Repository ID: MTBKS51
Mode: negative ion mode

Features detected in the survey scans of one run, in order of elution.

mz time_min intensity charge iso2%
1336.117 2.33 1.5e1 - -
414.019 2.33 4.3e1 - -
472.953 2.33 3.1e1 - -
590.027 2.33 3.0e1 - -
116.929 2.33 1.7e1 - -
1069.206 2.34 6.2e1 - -
442.976 2.34 5.5e1 - -
372.239 2.34 2.2e1 - -
466.966 2.34 1.9e1 - -
587.895 2.37 1.2e1 - -
115.923 2.38 4.1e0 - -
481.057 2.40 1.6e1 - -
210.895 2.40 5.1e0 - -
163.040 2.41 5.1e1 - -
277.973 2.41 1.5e1 - -
226.872 2.41 1.1e1 - -
206.974 2.41 1.1e1 - -
456.990 2.41 7.1e0 - -
473.943 2.41 6.1e0 - -
391.017 2.41 3.0e0 - -
180.066 2.42 1.7e1 - -
262.007 2.42 1.0e1 - -
367.068 2.43 3.2e1 - -
118.943 2.44 3.0e0 - -
534.091 2.44 5.8e1 - -
472.931 2.44 6.1e0 - -
729.024 2.46 1.9e1 - -
645.109 2.46 1.1e1 - -
229.012 2.46 8.1e0 - -
132.873 2.46 5.1e0 - -
101.029 2.47 1.2e1 - -
196.882 2.47 5.2e0 - -
535.073 2.49 2.2e1 - -
102.947 2.49 1.5e1 - -
178.840 2.49 5.1e0 - -
137.009 2.51 5.6e1 - -
466.046 2.52 4.6e1 - -
134.991 2.52 6.7e0 - -
125.023 2.54 1.9e1 - -
102.951 2.54 1.7e1 - -
160.889 2.54 5.1e0 - -
101.940 2.54 4.1e0 - -
183.015 2.55 2.6e1 - -
375.052 2.55 2.1e1 - -
374.037 2.55 6.1e1 - -
616.123 2.55 6.1e0 - -
164.069 2.56 5.8e1 - -
165.075 2.56 1.4e1 - -
147.045 2.57 4.1e1 - -
536.080 2.57 1.9e1 - -
467.047 2.57 1.4e1 - -
338.086 2.58 5.4e1 - -
271.002 2.58 1.9e1 - -
176.039 2.58 1.7e1 - -
114.057 2.58 1.1e1 - -
534.088 2.59 4.7e1 - -
511.018 2.59 3.1e1 - -
410.033 2.59 1.6e1 - -
493.017 2.60 5.6e1 - -
461.025 2.60 5.0e1 - -
507.027 2.60 2.8e1 - -
497.040 2.60 1.1e1 - -
417.984 2.60 8.2e0 - -
259.002 2.60 8.1e0 - -
146.896 2.60 5.1e0 - -
389.021 2.62 1.7e1 - -
470.960 2.63 1.2e1 - -
162.986 2.63 1.2e1 - -
115.923 2.63 6.1e0 - -
114.056 2.66 3.6e1 - -
403.046 2.66 3.4e1 - -
118.995 2.66 7.8e0 - -
152.010 2.67 3.6e1 - -
466.946 2.67 1.2e1 - -
115.041 2.67 8.3e0 - -
101.031 2.67 6.1e0 - -
459.985 2.68 5.9e1 - -
611.130 2.68 1.7e1 - -
128.073 2.68 1.6e1 - -
108.024 2.68 9.1e0 - -
646.194 2.69 2.6e1 - -
482.047 2.69 7.1e0 - -
186.970 2.69 5.1e0 - -
535.084 2.70 9.1e0 - -
183.011 2.71 2.0e1 - -
357.089 2.71 1.6e1 - -
218.101 2.72 5.4e1 - -
272.029 2.72 1.5e1 - -
380.157 2.75 1.9e1 - -
611.145 2.75 9.1e0 - -
101.943 2.75 4.6e0 - -
295.995 2.76 2.4e1 - -
103.920 2.76 1.1e1 - -
418.006 2.77 2.6e1 - -
280.970 2.77 1.2e1 - -
160.038 2.78 2.1e1 - -
121.030 2.78 8.1e0 - -
515.205 2.78 6.1e0 - -
162.979 2.79 8.1e0 - -
208.980 2.79 8.1e0 - -
565.028 2.80 8.1e0 - -
161.081 2.81 3.1e1 - -
174.884 2.83 4.1e0 - -
359.007 2.84 3.5e1 - -
375.055 2.84 3.3e1 - -
116.928 2.84 2.1e1 - -
402.007 2.84 1.8e1 - -
373.043 2.85 2.4e1 - -
146.932 2.86 7.0e0 - -
580.021 2.87 8.7e0 - -
578.000 2.88 4.7e1 - -
197.047 2.88 4.6e1 - -
578.998 2.88 3.6e1 - -
178.984 2.88 8.0e0 - -
112.985 2.88 1.0e1 - -
482.528 2.88 5.3e0 - -
722.197 2.89 3.0e0 - -
162.982 2.90 9.1e0 - -
156.906 2.91 5.1e0 - -
162.893 2.92 1.0e1 - -
102.949 2.93 2.0e1 - -
137.012 2.93 4.5e1 - -
118.992 2.93 5.1e0 - -
183.015 2.94 1.8e1 - -
463.041 2.95 5.2e1 - -
100.951 2.97 3.0e0 - -
456.016 2.98 3.1e1 - -
438.970 2.99 2.7e1 - -
387.783 2.99 1.6e1 - -
158.975 3.00 2.1e1 - -
322.092 3.02 4.7e1 - -
178.848 3.02 7.3e0 - -
373.051 3.03 1.2e1 - -
162.983 3.03 7.1e0 - -
178.985 3.04 9.1e0 - -
101.937 3.04 5.4e0 - -
134.864 3.04 5.1e0 - -
190.928 3.07 1.1e1 - -
535.060 3.07 6.1e0 - -
159.897 3.07 4.1e0 - -
146.886 3.08 5.1e0 - -
137.009 3.09 4.9e1 - -
145.929 3.09 6.1e0 - -
173.876 3.09 8.9e0 - -
150.919 3.09 4.1e0 - -
102.951 3.10 2.5e1 - -
162.892 3.10 8.1e0 - -
121.027 3.10 7.5e0 - -
472.956 3.13 3.8e1 - -
490.006 3.13 2.3e1 - -
863.067 3.14 5.7e1 - -
500.004 3.14 4.2e1 - -
183.015 3.14 1.9e1 - -
521.976 3.14 1.2e1 - -
152.898 3.15 2.2e1 - -
880.047 3.15 1.2e1 - -
115.922 3.15 5.1e0 - -
440.031 3.15 1.5e1 - -
393.095 3.16 3.6e1 - -
609.093 3.18 1.2e1 - -
112.988 3.20 8.1e0 - -
373.042 3.22 2.1e1 - -
152.011 3.22 2.0e1 - -
103.921 3.22 9.1e0 - -
135.047 3.23 1.7e1 - -
158.894 3.24 4.1e0 - -
145.927 3.25 5.1e0 - -
371.099 3.26 1.6e1 - -
305.147 3.26 7.1e0 - -
432.142 3.26 7.0e0 - -
112.986 3.27 9.1e0 - -
388.032 3.28 1.5e1 - -
117.930 3.28 4.2e0 - -
553.183 3.30 1.0e1 - -
766.129 3.31 2.5e1 - -
421.048 3.31 5.1e0 - -
713.219 3.31 1.5e1 - -
146.942 3.31 1.3e1 - -
832.064 3.31 1.2e1 - -
102.951 3.32 2.1e1 - -
210.945 3.32 4.1e0 - -
206.974 3.33 1.4e1 - -
103.921 3.35 1.0e1 - -
134.989 3.36 8.1e0 - -
784.133 3.37 5.3e1 - -
1023.161 3.39 4.7e1 - -
491.518 3.39 3.5e1 - -
494.597 3.40 4.7e1 - -
226.873 3.40 2.3e1 - -
1459.202 3.40 1.7e1 - -
946.012 3.41 4.5e1 - -
495.466 3.41 3.7e1 - -
912.115 3.41 3.3e1 - -
205.045 3.42 5.0e1 - -
325.097 3.42 3.8e1 - -
345.909 3.42 3.8e1 - -
316.987 3.42 3.3e1 - -
452.174 3.42 2.8e1 - -
227.025 3.42 2.3e1 - -
848.134 3.42 2.3e1 - -
332.010 3.42 1.4e1 - -
461.038 3.42 5.0e1 - -
868.069 3.42 4.6e1 - -
247.839 3.42 3.6e1 - -
467.020 3.42 2.6e1 - -
311.921 3.42 2.5e1 - -
168.887 3.42 2.1e1 - -
597.925 3.43 5.5e1 - -
720.996 3.43 4.3e1 - -
547.968 3.44 5.1e1 - -
517.017 3.44 3.7e1 - -
541.967 3.44 3.1e1 - -
485.019 3.44 2.3e1 - -
530.024 3.45 2.2e1 - -
115.921 3.45 9.1e0 - -
112.986 3.48 6.1e0 - -
118.996 3.49 1.0e1 - -
160.041 3.51 5.8e1 - -
344.892 3.53 6.1e0 - -
325.083 3.53 8.1e0 - -
161.043 3.53 7.3e0 - -
911.283 3.53 5.1e0 - -
420.040 3.54 8.1e0 - -
771.193 3.55 7.1e0 - -
102.947 3.56 1.7e1 - -
178.980 3.56 1.5e1 - -
372.042 3.57 2.9e1 - -
262.859 3.57 8.1e0 - -
164.901 3.57 6.1e0 - -
117.931 3.58 8.1e0 - -
323.134 3.59 3.4e1 - -
146.941 3.59 1.2e1 - -
747.252 3.59 8.1e0 - -
206.973 3.59 1.9e1 - -
102.951 3.60 2.1e1 - -
152.897 3.60 5.1e0 - -
145.928 3.63 8.1e0 - -
537.107 3.64 4.3e1 - -
103.919 3.64 1.3e1 - -
162.982 3.65 1.3e1 - -
190.926 3.65 6.1e0 - -
100.933 3.65 4.2e0 - -
118.991 3.66 7.1e0 - -
293.123 3.67 1.8e1 - -
206.974 3.67 1.7e1 - -
310.081 3.68 6.0e0 - -
521.193 3.69 4.3e1 - -
162.897 3.69 5.1e0 - -
581.169 3.70 3.5e1 - -
183.016 3.70 1.7e1 - -
455.097 3.70 5.1e1 - -
503.164 3.71 1.3e1 - -
448.051 3.72 3.0e1 - -
514.138 3.72 4.1e0 - -
162.984 3.73 1.0e1 - -
223.060 3.75 5.6e1 - -
501.117 3.75 2.7e1 - -
837.169 3.75 5.9e1 - -
792.108 3.75 5.2e1 - -
102.947 3.75 1.7e1 - -
402.089 3.75 1.1e1 - -
118.995 3.75 7.1e0 - -
161.046 3.76 2.2e1 - -
183.012 3.76 1.4e1 - -
173.873 3.77 1.0e1 - -
939.329 3.79 1.4e1 - -
101.026 3.79 7.1e0 - -
924.024 3.80 1.4e1 - -
486.974 3.81 2.3e1 - -
504.019 3.81 3.6e1 - -
891.083 3.81 2.4e1 - -
516.985 3.81 2.0e1 - -
285.123 3.81 1.6e1 - -
226.878 3.81 1.1e1 - -
134.989 3.81 9.1e0 - -
337.153 3.83 1.8e1 - -
137.009 3.84 5.0e1 - -
389.128 3.84 3.6e1 - -
812.300 3.84 3.2e1 - -
646.941 3.84 2.6e1 - -
179.070 3.85 5.6e1 - -
485.033 3.85 4.9e1 - -
221.080 3.85 4.4e1 - -
116.929 3.85 3.6e1 - -
372.038 3.85 3.4e1 - -
100.934 3.85 7.4e0 - -
756.139 3.86 3.9e1 - -
427.108 3.86 3.4e1 - -
509.978 3.86 2.4e1 - -
193.050 3.86 1.6e1 - -
644.938 3.86 6.1e0 - -
516.126 3.89 3.0e1 - -
337.148 3.92 4.9e1 - -
372.040 3.92 3.5e1 - -
433.203 3.92 2.8e1 - -
547.990 3.93 5.2e1 - -
877.149 3.93 4.5e1 - -
527.046 3.93 3.4e1 - -
532.982 3.93 2.9e1 - -
450.037 3.93 2.3e1 - -
692.893 3.93 2.2e1 - -
1009.048 3.94 6.0e1 - -
993.105 3.94 3.4e1 - -
1011.057 3.94 3.0e1 - -
575.015 3.94 2.4e1 - -
248.845 3.94 1.9e1 - -
501.122 3.95 5.3e1 - -
579.990 3.95 1.7e1 - -
531.973 3.95 9.1e0 - -
650.085 3.97 3.7e1 - -
917.081 3.97 1.0e1 - -
116.927 3.97 3.5e1 - -
784.149 3.97 2.7e1 - -
164.047 3.98 3.2e1 - -
439.021 3.98 3.0e1 - -
523.181 3.98 1.4e1 - -
710.223 3.98 8.1e0 - -
145.936 3.98 6.1e0 - -
190.027 3.99 3.5e1 - -
427.995 3.99 3.0e1 - -
708.057 3.99 2.8e1 - -
183.013 3.99 1.5e1 - -
162.985 3.99 1.0e1 - -
474.000 4.00 2.4e1 - -
121.031 4.00 2.0e1 - -
295.079 4.00 1.6e1 - -
191.032 4.01 1.3e1 - -
115.923 4.01 1.2e1 - -
1256.324 4.01 9.1e0 - -
798.312 4.02 4.1e1 - -
209.049 4.02 2.2e1 - -
101.024 4.02 6.1e0 - -
841.308 4.03 5.9e1 - -
223.132 4.03 5.2e1 - -
492.099 4.03 4.8e1 - -
161.046 4.03 3.7e1 - -
617.254 4.03 2.7e1 - -
842.289 4.03 2.4e1 - -
508.090 4.03 2.3e1 - -
103.927 4.03 6.5e0 - -
829.307 4.03 4.7e1 - -
117.932 4.03 6.1e0 - -
195.067 4.04 4.1e1 - -
605.092 4.04 1.3e1 - -
1023.332 4.04 8.1e0 - -
992.357 4.05 3.6e1 - -
174.879 4.05 6.1e0 - -
851.219 4.05 4.5e0 - -
355.108 4.06 6.2e1 - -
811.289 4.06 3.3e1 - -
102.949 4.06 2.0e1 - -
815.314 4.06 6.1e0 - -
460.124 4.07 3.2e1 - -
748.247 4.09 2.4e1 - -
103.919 4.09 1.1e1 - -
160.896 4.10 6.1e0 - -
162.986 4.12 1.4e1 - -
231.068 4.12 1.0e1 - -
112.988 4.13 6.3e0 - -
1035.347 4.13 4.1e0 - -
134.987 4.14 1.0e1 - -
419.122 4.14 9.1e0 - -
434.050 4.14 5.1e0 - -
971.326 4.14 4.1e0 - -
190.927 4.14 6.7e0 - -
149.059 4.14 6.1e0 - -
959.371 4.15 3.4e1 - -
567.139 4.15 1.8e1 - -
145.931 4.15 1.1e1 - -
514.209 4.15 1.1e1 - -
696.598 4.15 6.1e0 - -
649.163 4.16 3.5e1 - -
1004.357 4.16 2.2e1 - -
117.938 4.16 4.2e0 - -
1359.331 4.17 1.7e1 - -
353.111 4.17 1.5e1 - -
461.130 4.18 2.8e1 - -
468.151 4.18 9.0e0 - -
174.876 4.18 8.1e0 - -
917.157 4.18 4.1e0 - -
447.045 4.19 4.1e1 - -
207.032 4.19 1.7e1 - -
1361.351 4.19 8.1e0 - -
514.202 4.19 3.2e1 - -
729.231 4.19 2.8e1 - -
492.101 4.19 1.2e1 - -
193.055 4.19 1.1e1 - -
698.241 4.19 4.4e0 - -
515.217 4.20 1.0e1 - -
1390.304 4.20 3.0e0 - -
769.197 4.21 4.5e1 - -
533.166 4.21 3.7e1 - -
477.048 4.21 2.0e1 - -
118.994 4.21 1.0e1 - -
791.270 4.21 5.1e0 - -
863.279 4.22 6.1e0 - -
813.285 4.23 1.5e1 - -
183.012 4.23 1.1e1 - -
162.983 4.24 1.6e1 - -
112.985 4.25 8.1e0 - -
